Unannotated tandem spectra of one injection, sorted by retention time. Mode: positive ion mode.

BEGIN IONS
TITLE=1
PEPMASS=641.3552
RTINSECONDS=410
562.3990 17
561.3985 100
552.3337 4
523.3525 4
493.2291 4
481.0367 6
477.2333 5
450.2054 5
433.3233 6
425.2120 7
407.1744 6
406.2433 4
398.2221 5
365.1505 5
351.1844 4
325.1894 5
318.2139 4
289.1222 5
233.1252 6
187.1519 5
181.0216 6
177.1100 6
END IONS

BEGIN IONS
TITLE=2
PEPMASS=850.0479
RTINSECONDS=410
809.1116 5
809.0012 15
808.3496 5
807.9998 100
797.3805 10
771.3555 4
677.0394 4
643.0123 6
552.9828 4
523.1113 6
521.3540 4
509.2443 5
479.2600 13
475.2852 5
469.1716 6
465.1424 4
438.1085 6
437.9833 7
401.1058 4
399.1204 5
384.1926 4
377.3175 5
362.8279 4
314.0674 5
281.1900 5
247.1455 4
END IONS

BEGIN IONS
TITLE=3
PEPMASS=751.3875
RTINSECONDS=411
751.3861 100
749.3262 5
747.4136 2
721.2777 2
711.9913 2
690.3019 2
669.4294 2
669.3632 2
651.4574 6
650.4611 10
649.4869 2
649.4445 2
634.1037 2
612.9807 2
495.2413 2
463.1406 2
458.2572 2
457.2158 4
455.1534 3
454.3401 2
453.2652 2
443.1971 2
426.1891 3
425.1876 13
415.1996 2
413.1905 6
409.2080 3
408.9264 2
408.1778 2
407.1801 11
366.1309 2
365.1326 10
356.2887 2
345.2344 3
289.2665 2
179.0680 2
END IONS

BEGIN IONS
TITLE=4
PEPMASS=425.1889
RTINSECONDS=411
425.1917 16
423.2981 13
409.1697 8
407.1712 15
403.9454 11
384.8325 10
383.7426 10
381.2465 10
377.2290 14
364.2603 17
363.2408 13
346.2325 12
345.2307 100
341.2866 10
337.2216 12
327.2231 31
319.2136 11
303.2149 15
302.2070 9
301.2061 31
291.2097 8
283.1969 14
279.1854 11
276.1909 9
275.1405 11
273.1833 9
257.1821 10
247.1580 9
239.0289 8
234.1136 8
232.9741 8
213.1617 8
209.1385 8
198.1006 11
183.1193 8
160.9540 10
END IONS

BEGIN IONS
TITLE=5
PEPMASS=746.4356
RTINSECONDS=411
665.4091 4
651.4470 4
650.4502 27
649.4495 100
425.1945 10
413.1906 10
407.1807 8
END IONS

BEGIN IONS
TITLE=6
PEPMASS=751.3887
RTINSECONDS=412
751.3833 100
715.2253 2
715.0955 2
712.9619 2
711.9584 4
704.6425 2
673.6036 3
673.3622 3
667.2559 3
652.4579 5
651.4555 5
651.4062 2
650.4487 12
649.4461 4
569.1190 4
560.8038 3
533.3276 2
527.1387 2
523.8803 3
474.2271 4
473.0744 2
458.2212 2
457.2204 5
431.8385 3
427.1810 2
425.1844 5
424.1479 4
414.2639 2
413.1998 9
365.1389 5
361.2173 2
345.2316 2
292.2007 3
205.0976 3
175.0953 3
166.1079 3
END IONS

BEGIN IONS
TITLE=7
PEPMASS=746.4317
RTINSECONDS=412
696.4036 4
650.4512 57
649.4481 100
574.2540 5
567.2554 4
499.0706 5
497.2800 5
487.2794 4
455.2997 5
414.1883 5
413.1917 20
408.1748 6
400.2626 4
355.2780 5
347.1654 6
317.2146 5
257.2471 4
222.1592 4
216.1324 4
END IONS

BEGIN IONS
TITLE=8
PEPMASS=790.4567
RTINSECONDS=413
779.9157 5
737.3793 4
709.4479 4
695.5000 5
694.4773 32
693.4753 100
649.1686 5
570.0906 6
569.0919 4
539.0949 4
497.3141 4
496.2260 4
483.1928 4
482.2600 5
481.3228 7
459.2207 6
458.2190 5
457.2296 9
446.2863 4
426.1879 5
365.1324 4
355.2816 5
349.2282 4
327.1455 5
308.8586 5
285.2225 4
271.0166 5
241.1086 5
184.0746 6
183.1131 6
END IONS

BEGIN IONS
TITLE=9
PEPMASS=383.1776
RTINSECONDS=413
383.1736 24
381.3267 6
365.1625 5
349.1805 7
347.8293 6
324.3178 14
323.3118 36
322.3106 100
309.1074 5
302.2122 4
295.2934 6
269.2332 8
264.8837 5
256.1049 6
250.0719 7
215.1400 7
END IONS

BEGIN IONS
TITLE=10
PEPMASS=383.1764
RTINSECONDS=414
383.1784 18
365.1620 5
351.1758 5
347.1549 9
323.3167 36
322.3104 100
303.2166 9
301.2059 5
285.2094 8
271.2074 5
267.1971 5
253.0064 5
251.2338 4
250.0666 10
223.1079 5
214.1084 6
199.0566 6
END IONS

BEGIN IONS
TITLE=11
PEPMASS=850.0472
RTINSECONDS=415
809.0380 8
808.9863 13
808.0021 100
567.0543 4
499.3030 4
498.2783 5
495.2400 9
399.3103 7
353.1842 6
END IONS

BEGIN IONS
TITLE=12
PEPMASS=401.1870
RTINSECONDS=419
386.1889 12
383.1804 100
366.1553 9
365.1647 42
365.1095 9
354.2970 14
348.1495 18
347.1580 32
346.8814 10
341.2697 12
319.1931 9
313.2016 15
304.2184 12
286.2102 6
284.2730 15
283.2591 28
271.1187 5
245.0398 12
END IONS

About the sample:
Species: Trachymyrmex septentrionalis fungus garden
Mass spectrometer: maXis
Material: fungus garden
Method: C18 reversed phase, ESI, maXis Q-TOF
Extract: dichloromethane/methanol
Dataset: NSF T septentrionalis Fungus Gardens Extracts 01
